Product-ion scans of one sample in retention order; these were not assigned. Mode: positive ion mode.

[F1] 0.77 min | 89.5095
mass/charge	RA
78.0013	12
78.9985	2
79.0196	5
87.0064	100
88.0063	4

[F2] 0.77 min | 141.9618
mass/charge	RA
88.9337	21
89.9414	22
90.9510	22
97.0679	16
97.9704	100
99.9487	24
100.9641	22
113.9657	45
118.0488	26
125.0599	21
125.1003	43
131.8747	16
131.9773	14
141.9599	34

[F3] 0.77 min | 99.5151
mass/charge	RA
78.0045	19
79.0180	25
87.0061	100
89.0071	10
89.9397	4
96.0113	38
97.0109	23
98.0120	29

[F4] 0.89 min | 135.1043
mass/charge	RA
89.0639	26
89.8907	35
90.0679	35
93.0694	19
107.8548	30
117.0948	24
118.0670	24
118.9542	18
125.0020	39
135.1042	100

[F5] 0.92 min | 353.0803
mass/charge	RA
97.0734	39
172.0798	49
177.1129	45
181.0865	100
183.1010	85
195.0644	71
218.1666	49
236.9945	53
264.0776	41
273.1471	41
315.1453	45
335.3181	41
351.2175	45
353.0805	83

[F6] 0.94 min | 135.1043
mass/charge	RA
89.0617	100
107.0572	33
117.1012	27
118.0409	33
135.1048	31

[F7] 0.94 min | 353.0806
mass/charge	RA
153.0787	56
155.1442	50
157.0914	51
175.0626	49
183.0981	49
185.0886	55
190.0623	56
239.0907	49
241.0911	52
282.0825	52
300.2470	68
306.1484	47
351.2045	50
353.0808	100

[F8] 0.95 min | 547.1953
mass/charge	RA
184.9912	5
205.1022	9
212.8527	5
229.1651	5
232.1053	4
233.0792	16
259.0847	6
291.0905	5
336.9200	5
337.1066	100
338.1084	20
339.1217	6
365.1384	5
403.0993	5

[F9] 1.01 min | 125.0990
mass/charge	RA
84.9607	47
91.0515	53
107.0100	41
107.0861	55
108.0447	59
125.0984	100

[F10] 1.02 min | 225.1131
mass/charge	RA
114.0933	62
123.1245	16
139.0342	22
146.0657	21
147.0427	17
155.0502	19
159.0458	17
165.1210	16
178.0844	19
183.0983	17
207.0710	16
207.1008	19
207.1409	23
225.1115	100

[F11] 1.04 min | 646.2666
mass/charge	RA
149.0633	100
150.0634	16
307.1585	6
314.2783	8
315.1257	42
317.1321	7
332.1555	16
333.1544	10
337.1046	18
370.0782	7
427.1261	8
442.0519	8
469.0663	7
541.6562	7

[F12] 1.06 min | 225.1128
mass/charge	RA
105.0340	22
109.0660	21
112.9868	18
114.0923	56
114.1243	23
127.1090	19
150.0472	18
181.9841	19
192.0411	22
195.0887	26
208.1094	26
209.0226	19
217.0851	22
225.1139	100

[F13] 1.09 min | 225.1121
mass/charge	RA
91.0345	36
95.0900	44
96.9619	36
97.9706	36
114.0932	100
127.1133	40
129.0367	43
147.1151	36
165.1294	38
166.1246	40
207.0971	37
207.1420	47
218.0522	36
225.1122	77

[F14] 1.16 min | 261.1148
mass/charge	RA
109.0699	44
116.0753	38
125.0966	44
143.1122	75
153.0960	47
162.9932	37
169.0529	42
169.1072	40
176.9905	39
199.0659	38
207.1093	37
219.0601	36
220.9707	37
261.1156	100

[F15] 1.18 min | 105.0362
mass/charge	RA
79.0214	44
79.9091	31
86.9598	30
105.0376	100

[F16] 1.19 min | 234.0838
mass/charge	RA
95.0492	75
99.1348	87
107.0840	74
107.1169	100
179.0007	68
183.1036	79
192.1012	87
197.1175	82
199.1011	80
205.0548	82
214.1046	76
216.0996	82
228.7591	82
234.0805	88

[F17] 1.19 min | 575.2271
mass/charge	RA
170.0520	21
184.0085	21
225.1149	21
227.1774	23
233.0809	38
261.1097	48
315.1311	20
337.1075	83
338.1131	33
365.1360	100
366.1402	40
375.1270	20
385.2232	20
413.2719	21

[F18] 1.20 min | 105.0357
mass/charge	RA
79.0196	40
86.9931	39
95.0492	29
105.0378	100

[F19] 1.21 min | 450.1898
mass/charge	RA
114.0942	8
139.0435	9
169.0554	8
197.1314	7
241.1021	7
257.0269	7
291.0871	15
309.0769	7
314.1014	7
330.2233	8
337.1059	100
338.1092	33
348.1306	7
353.9778	8

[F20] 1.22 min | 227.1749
mass/charge	RA
77.8927	9
106.0415	11
114.0941	88
115.0986	17
123.0119	10
123.1222	10
149.0628	100
150.0696	10
163.0768	9
167.1096	10
191.0666	9
193.1301	12
211.0969	70
217.0668	10

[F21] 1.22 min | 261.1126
mass/charge	RA
121.1002	14
132.1047	17
143.1121	13
161.1331	13
183.1052	14
197.0476	14
205.0803	13
207.1362	13
209.1596	16
215.0632	15
215.1644	12
227.1743	15
251.0940	16
261.1102	100

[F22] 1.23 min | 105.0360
mass/charge	RA
79.0213	28
84.9619	13
105.0359	100

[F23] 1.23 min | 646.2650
mass/charge	RA
148.8754	11
149.0634	100
149.0889	15
150.0654	18
217.0405	14
273.9557	11
279.6904	10
315.1245	63
316.1276	22
331.1341	12
332.1523	35
333.1447	11
335.1832	11
337.1097	46

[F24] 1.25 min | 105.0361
mass/charge	RA
77.0391	24
88.0252	34
91.9929	34
105.0369	100

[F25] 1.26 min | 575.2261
mass/charge	RA
227.1657	16
233.0896	17
234.0905	17
249.0324	17
261.1112	39
337.1077	100
338.1066	21
339.1220	17
349.0812	21
353.1784	17
364.0456	17
365.1368	71
366.1480	19
513.1861	18

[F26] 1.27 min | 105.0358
mass/charge	RA
79.0198	28
81.0184	32
84.9640	45
105.0355	100

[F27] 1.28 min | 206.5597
mass/charge	RA
105.0350	57
105.0717	62
149.1015	56
152.0822	70
156.0595	71
159.0937	57
169.0935	69
173.1221	72
187.0951	100
188.0725	84
191.1055	55
192.0410	63
195.0358	67
195.0553	59

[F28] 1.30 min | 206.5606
mass/charge	RA
83.0509	49
91.0573	55
99.0825	50
105.0369	51
109.0638	58
146.0598	74
156.0320	53
159.9270	51
170.0988	47
171.1062	100
187.0492	56
188.0695	47
189.9503	58
190.1284	44

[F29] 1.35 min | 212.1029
mass/charge	RA
96.8915	10
105.0368	68
107.0524	10
109.0680	11
122.0198	10
135.0512	10
149.0625	100
150.0654	33
188.0374	11
192.0987	11
193.0835	10
195.1038	11
196.1227	11
197.1205	11

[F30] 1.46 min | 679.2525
mass/charge	RA
149.0650	3
150.0617	3
163.0849	4
206.9868	4
253.0072	4
308.9834	4
317.1287	4
337.1059	39
338.1136	9
339.1078	4
365.1384	100
366.1407	32
385.0819	4
404.1627	4

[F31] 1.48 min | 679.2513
mass/charge	RA
87.9861	4
163.0772	6
261.0502	4
261.0759	3
262.9872	4
303.0821	4
337.1067	34
338.1118	19
339.1917	4
363.2194	4
365.1385	100
366.1404	24
367.1383	4
545.6187	4

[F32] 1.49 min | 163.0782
mass/charge	RA
81.0730	16
91.0592	18
97.9948	15
99.0878	16
105.0356	100
107.0883	17
109.0659	15
121.1081	22
129.0932	19
131.9843	15
145.0921	15
147.9820	19
148.0425	22
163.0792	87

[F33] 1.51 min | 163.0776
mass/charge	RA
99.0805	20
105.0373	71
106.0396	71
112.9612	32
114.9644	22
116.0304	31
117.0943	23
123.0826	20
125.9863	21
130.0457	26
139.0576	28
145.0872	43
147.0982	24
163.0796	100

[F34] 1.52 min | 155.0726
mass/charge	RA
93.0732	40
95.0521	82
111.0457	53
111.0909	50
112.0493	64
120.1017	45
124.0327	51
134.0383	44
139.0741	57
140.0345	50
141.0478	49
145.0489	44
149.9836	44
155.0748	100

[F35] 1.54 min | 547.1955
mass/charge	RA
146.0444	6
149.0638	6
233.0809	34
235.0771	6
337.1078	100
337.1940	7
338.1115	35
339.1161	7
348.1796	6
375.1355	5
407.0570	6
413.1111	5
441.1455	6
502.1823	5

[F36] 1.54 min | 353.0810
mass/charge	RA
103.0400	93
107.0883	96
111.1245	72
122.0968	85
152.1043	84
209.0797	82
225.1093	78
232.0726	78
247.0947	100
255.1172	94
258.0849	74
284.1367	66
285.1731	85
307.0053	69

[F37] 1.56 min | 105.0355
mass/charge	RA
86.9914	20
90.5251	26
105.0341	100

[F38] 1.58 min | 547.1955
mass/charge	RA
149.0673	4
227.0968	4
233.0824	13
234.1695	4
235.7326	4
240.9001	5
255.0852	4
315.0503	4
321.0804	5
329.1338	4
337.1064	100
338.1121	16
339.1108	5
366.1231	4

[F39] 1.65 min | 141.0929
mass/charge	RA
81.0684	52
97.0284	44
97.0676	44
98.9563	60
100.9541	46
107.0409	52
113.9691	52
116.9637	37
118.9455	45
123.0451	52
123.0833	100
125.0620	40
128.9599	39
141.0956	62

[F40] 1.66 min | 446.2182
mass/charge	RA
130.0924	50
132.1039	100
133.1033	62
149.0624	59
153.0592	34
199.0732	37
211.1309	38
233.1060	35
237.0776	45
245.1733	38
248.8410	38
333.1052	38
338.1123	35
385.0128	38

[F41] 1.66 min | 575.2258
mass/charge	RA
85.0409	23
149.0612	21
248.0076	20
261.0790	19
261.1140	100
263.0890	42
272.0642	18
274.0877	21
303.8090	22
325.0867	22
337.1079	89
365.1401	96
367.1410	20
415.1128	21

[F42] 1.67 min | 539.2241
mass/charge	RA
123.0518	8
156.8549	7
190.1475	8
223.0990	10
225.1113	29
241.0420	7
269.1345	8
337.1069	100
338.1085	34
339.1036	8
351.1118	8
365.1306	12
366.1330	8
368.1721	7

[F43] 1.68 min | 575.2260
mass/charge	RA
149.0633	8
189.0499	7
227.0985	10
229.0420	7
233.0817	11
261.1127	22
291.1349	7
337.1079	60
365.1375	100
366.1425	13
367.1481	14
416.1300	7
427.1010	10
509.1726	9

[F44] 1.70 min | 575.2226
mass/charge	RA
105.0370	15
163.0390	16
242.1759	16
243.0614	14
245.1360	17
249.0511	20
257.0541	16
261.1123	45
337.1054	100
338.1109	32
365.1370	73
366.1370	29
367.1469	14
416.1219	16

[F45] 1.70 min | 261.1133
mass/charge	RA
123.0848	42
144.0786	43
153.0937	43
160.1382	37
165.0579	40
191.0614	38
195.0551	38
209.1168	37
219.0867	39
220.0174	42
225.1091	37
225.1508	48
230.1383	41
261.1169	100

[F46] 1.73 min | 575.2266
mass/charge	RA
132.1121	11
207.0952	11
227.1626	11
233.0726	11
261.1101	16
265.1124	12
281.0254	12
289.0798	11
321.1444	16
337.1076	85
338.1083	11
339.1401	11
365.1392	100
557.1800	11

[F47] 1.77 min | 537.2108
mass/charge	RA
166.1938	6
171.0698	6
171.2206	6
225.1102	11
258.2795	6
265.0058	6
270.1595	6
315.8305	6
337.1077	100
337.1528	6
338.1084	18
340.3567	5
418.1276	5
436.0787	6

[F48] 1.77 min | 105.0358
mass/charge	RA
77.0373	29
86.0097	9
103.0560	23
105.0357	100

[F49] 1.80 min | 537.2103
mass/charge	RA
120.0886	6
185.0833	8
223.0970	15
225.1130	10
243.0644	6
253.0446	6
283.0349	5
291.0805	6
337.1070	100
337.1541	8
338.0438	6
338.1105	20
353.0848	7
534.2604	5

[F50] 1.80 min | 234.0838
mass/charge	RA
86.0612	68
111.0866	66
139.0740	77
145.1064	59
147.0885	55
163.0770	59
169.0219	54
179.0061	58
180.0395	52
181.0437	55
198.1151	64
211.0659	76
213.0530	56
234.0840	100

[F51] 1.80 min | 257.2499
mass/charge	RA
86.0225	42
95.0492	36
117.0905	36
151.0468	35
163.0764	72
195.1216	39
199.1797	37
202.0854	39
215.1413	38
239.1252	100
241.1098	47
241.1478	37
247.1099	48
257.2536	55

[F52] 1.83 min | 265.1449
mass/charge	RA
125.0734	81
128.0295	93
128.0633	96
132.0849	100
153.0669	81
156.0496	93
183.1471	90
193.1307	94
203.1129	84
217.0381	79
241.0763	94
246.1239	91
248.1395	82
249.1449	99

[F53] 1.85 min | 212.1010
mass/charge	RA
95.0890	6
105.0365	36
106.0411	6
125.0644	6
128.0452	6
133.1035	6
149.0629	100
150.0662	15
151.0749	5
163.1103	6
169.0842	6
177.0935	6
190.0025	7
193.1265	6

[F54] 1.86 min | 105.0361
mass/charge	RA
104.0775	32
105.0365	100
105.0675	38

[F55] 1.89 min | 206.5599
mass/charge	RA
105.0342	57
106.0437	49
149.1019	35
151.0762	34
152.0796	29
160.9926	100
163.9769	35
169.0903	30
179.0089	34
187.0954	35
188.1191	34
190.0872	40
198.0201	42
204.0571	40

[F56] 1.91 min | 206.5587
mass/charge	RA
85.0647	31
105.0362	69
107.0553	31
124.0859	32
139.0447	29
145.0514	33
148.0376	29
169.0900	60
171.1027	38
187.0990	56
188.1082	33
190.1475	34
195.0518	100
204.9980	29

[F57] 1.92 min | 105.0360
mass/charge	RA
86.6191	3
103.0621	38
103.5328	38
105.0359	100

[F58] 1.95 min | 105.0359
mass/charge	RA
95.0531	12
103.0560	18
105.0363	100

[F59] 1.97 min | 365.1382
mass/charge	RA
95.1151	9
101.0639	8
167.0731	12
169.0502	9
184.0748	9
185.0806	9
199.0283	9
211.0239	8
230.0568	9
232.1223	10
233.8896	11
246.8974	9
347.1412	12
365.1380	100

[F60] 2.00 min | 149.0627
mass/charge	RA
98.9746	3
104.8720	3
105.0361	15
106.0400	3
107.0943	3
121.0643	3
129.0321	3
129.9618	2
130.0978	3
130.9654	3
131.0693	3
131.0973	3
132.0103	4
149.0627	100

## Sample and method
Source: Homo sapiens
Mass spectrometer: maXis
Preparation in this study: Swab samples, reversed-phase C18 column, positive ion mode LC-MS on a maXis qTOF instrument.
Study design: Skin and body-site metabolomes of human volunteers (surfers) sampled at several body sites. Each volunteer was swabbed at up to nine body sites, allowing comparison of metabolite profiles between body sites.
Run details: method: C18 column, positive mode, maXis; material: swab, nose
Project: Surferbiome Morocco
Tags: surferbiome, americangut
